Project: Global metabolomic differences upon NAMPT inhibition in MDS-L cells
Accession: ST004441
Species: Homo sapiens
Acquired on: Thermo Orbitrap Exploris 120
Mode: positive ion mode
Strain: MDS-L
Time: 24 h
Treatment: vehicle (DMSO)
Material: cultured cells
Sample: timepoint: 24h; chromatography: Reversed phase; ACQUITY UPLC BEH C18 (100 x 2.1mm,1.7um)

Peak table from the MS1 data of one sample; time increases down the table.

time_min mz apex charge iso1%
2.24 406.244 4.0e4 - -
2.24 235.133 3.9e4 - -
2.24 378.212 3.8e4 - -
2.24 224.012 3.4e4 - -
2.24 144.066 3.3e4 - -
2.24 114.091 3.1e4 - -
2.24 337.105 2.2e5 1 21
2.24 288.253 8.3e4 - -
2.24 112.528 6.4e4 - -
2.24 337.235 5.2e4 - -
2.24 498.400 5.2e4 - -
2.24 500.277 4.5e4 - -
2.24 755.540 4.4e4 - -
2.24 508.857 3.8e4 - -
2.24 200.972 3.4e4 - -
2.24 734.567 2.9e4 - -
2.24 325.199 2.7e4 - -
2.24 358.295 2.6e4 - -
2.25 330.264 4.3e5 1 18
2.25 285.206 2.0e5 1 19
2.25 99.014 1.5e5 - -
2.25 474.285 1.2e5 1 31
2.25 574.301 5.8e4 - -
2.25 373.256 5.6e4 - -
2.25 446.254 5.5e4 - -
2.25 412.327 5.1e4 - -
2.25 223.169 4.8e4 - -
2.25 230.211 4.2e4 - -
2.25 726.562 3.8e4 - -
2.25 368.301 3.7e4 - -
2.25 502.280 3.5e4 - -
2.25 772.525 3.0e4 - -
2.25 430.841 2.7e4 - -
2.25 329.230 8.4e4 - -
2.25 323.162 7.1e4 - -
2.25 488.301 5.8e4 1 41
2.25 249.182 5.1e4 - -
2.25 205.159 4.1e4 - -
2.25 536.165 3.9e4 - -
2.25 187.148 3.2e4 - -
2.25 463.279 3.0e4 - -
2.25 180.081 2.7e4 - -
2.25 101.071 1.4e5 - -
2.25 129.127 6.2e4 - -
2.25 108.068 4.4e4 - -
2.25 151.098 3.8e4 - -
2.25 149.082 3.6e4 - -
2.26 99.055 4.6e5 - -
2.26 391.165 3.2e5 1 17
2.26 110.071 1.1e5 - -
2.26 95.061 9.0e4 - -
2.26 125.071 8.1e4 - -
2.26 299.258 5.1e4 - -
2.26 361.233 4.9e4 - -
2.26 399.764 2.9e4 - -
2.26 281.248 2.9e4 - -
2.26 450.217 2.2e5 1 20
2.26 427.141 1.6e5 1 27
2.26 386.209 1.5e5 1 19
2.26 193.122 1.3e5 - -
2.26 680.481 6.2e4 1 53
2.26 781.557 4.2e4 - -
2.26 277.177 3.2e4 - -
2.26 132.035 3.2e4 - -
2.26 352.291 2.8e4 - -
2.27 326.378 3.0e5 1 24
2.27 685.436 1.4e5 1 58
2.27 754.536 9.7e4 - -
2.27 199.169 8.3e4 - -
2.27 149.060 7.1e4 - -
2.27 405.159 5.4e4 - -
2.27 111.117 5.1e4 - -
2.27 112.520 4.3e4 - -
2.27 291.193 3.6e4 - -
2.27 383.204 3.0e4 - -
2.27 748.528 2.9e4 - -
2.27 209.154 1.6e5 1 15
2.27 182.009 1.1e5 - -
2.27 663.454 6.3e4 1 41
2.27 323.123 4.5e4 - -
2.27 416.374 3.1e4 - -
2.28 83.061 4.5e5 - -
2.28 163.098 1.1e5 - -
2.28 123.079 9.6e4 - -
2.28 90.507 8.0e4 - -
2.28 416.256 3.9e4 - -
2.28 176.106 3.5e4 - -
2.28 82.053 3.1e4 - -
2.28 393.180 2.9e4 - -
2.28 227.162 2.7e4 - -
2.28 502.317 8.9e4 1 33
2.28 570.238 7.5e4 - -
2.28 244.227 4.5e4 - -
2.28 547.163 3.5e4 - -
2.29 111.092 1.1e5 - -
2.29 153.113 8.8e4 - -
2.29 473.345 4.1e4 - -
2.29 281.165 3.1e4 - -
2.29 385.293 3.0e4 - -
2.29 429.319 2.9e4 - -
2.29 284.331 1.8e5 1 23
2.29 444.274 6.0e4 1 41
2.29 327.214 1.1e5 - -
2.29 316.248 4.1e4 - -
2.30 444.251 2.0e5 1 25
2.30 421.175 9.4e4 - -
2.30 344.280 5.4e4 - -
2.30 399.193 3.2e4 - -
2.30 358.368 2.3e5 - -
2.30 321.204 1.8e5 1 17
2.30 333.204 4.5e4 - -
2.30 602.448 3.9e4 - -
2.30 263.128 3.2e4 - -
2.30 356.280 2.9e4 - -
2.31 342.337 1.8e5 1 25
2.31 251.128 1.0e5 1 15
2.31 450.204 5.2e4 - -
2.31 558.421 4.5e4 1 41
2.31 178.068 3.4e4 - -
2.31 255.232 2.7e4 - -
2.31 407.183 3.7e5 1 19
2.31 430.259 3.4e5 1 28
2.31 478.236 3.2e5 1 31
2.31 140.082 1.8e5 - -
2.31 455.160 6.9e4 - -
2.31 433.178 5.7e4 - -
2.32 342.300 7.4e4 1 22
2.32 319.224 6.6e4 - -
2.32 514.395 6.1e4 1 31
2.32 179.093 5.9e4 - -
2.32 519.351 4.2e4 - -
2.32 90.008 3.9e4 - -
2.32 87.092 3.4e5 - -
2.32 128.118 3.2e5 - -
2.32 414.228 2.6e5 1 25
2.32 126.103 2.3e5 - -
2.32 111.092 1.9e5 - -
2.32 97.076 1.6e5 - -
2.32 112.087 1.6e5 - -
2.32 123.079 1.4e5 - -
2.32 163.098 1.4e5 - -
2.32 153.113 1.3e5 - -
2.32 98.071 1.3e5 - -
2.32 113.107 1.1e5 - -
2.32 110.071 1.1e5 - -
2.32 99.092 9.3e4 - -
2.32 397.201 8.6e4 - -
2.32 122.071 8.5e4 - -
2.32 96.068 8.4e4 - -
2.32 470.369 8.0e4 - -
2.32 155.129 7.6e4 - -
2.32 138.103 6.2e4 - -
2.32 167.129 6.1e4 - -
2.32 169.145 6.1e4 - -
2.32 114.103 5.5e4 - -
2.32 136.087 5.5e4 - -
2.32 359.371 5.3e4 - -
2.32 151.098 5.0e4 - -
2.32 101.035 5.0e4 - -
2.32 154.134 4.7e4 - -
2.32 440.243 4.6e4 - -
2.32 152.118 4.3e4 - -
2.32 109.076 3.6e4 - -
2.32 149.082 3.3e4 - -
2.32 127.087 3.0e4 - -
2.33 708.512 2.6e5 1 49
2.33 419.183 2.4e5 1 26
2.33 159.969 7.4e4 - -
2.33 426.343 7.0e4 - -
2.33 408.362 5.8e4 1 34
2.33 475.325 4.9e4 - -
2.33 515.367 3.1e4 - -
2.33 431.298 6.5e4 1 21
2.33 517.844 2.9e4 - -
2.34 209.154 1.3e5 1 13
2.34 101.071 1.3e5 - -
2.34 387.272 1.1e5 - -
2.34 382.316 5.3e4 - -
2.34 493.353 4.8e4 - -
2.34 495.831 4.2e4 2 55
2.34 314.342 2.7e4 - -
2.34 343.246 1.3e5 1 21
2.34 473.818 6.1e4 2 38
2.34 414.241 5.1e4 - -
2.34 338.290 5.1e4 - -
2.34 366.322 5.0e4 - -
2.34 471.340 4.8e4 - -
2.34 391.165 4.4e4 - -
2.34 243.136 4.1e4 - -
2.34 432.192 3.4e4 - -
2.34 363.930 2.9e4 - -
2.34 358.296 1.7e5 1 26
2.34 368.352 1.7e5 - -
2.34 299.219 1.5e5 1 17
2.34 384.230 1.1e5 - -
2.34 322.295 6.7e4 - -
2.34 277.237 4.9e4 - -
2.34 476.296 2.9e4 - -
2.34 508.282 2.6e4 - -
2.35 267.172 2.4e5 1 12
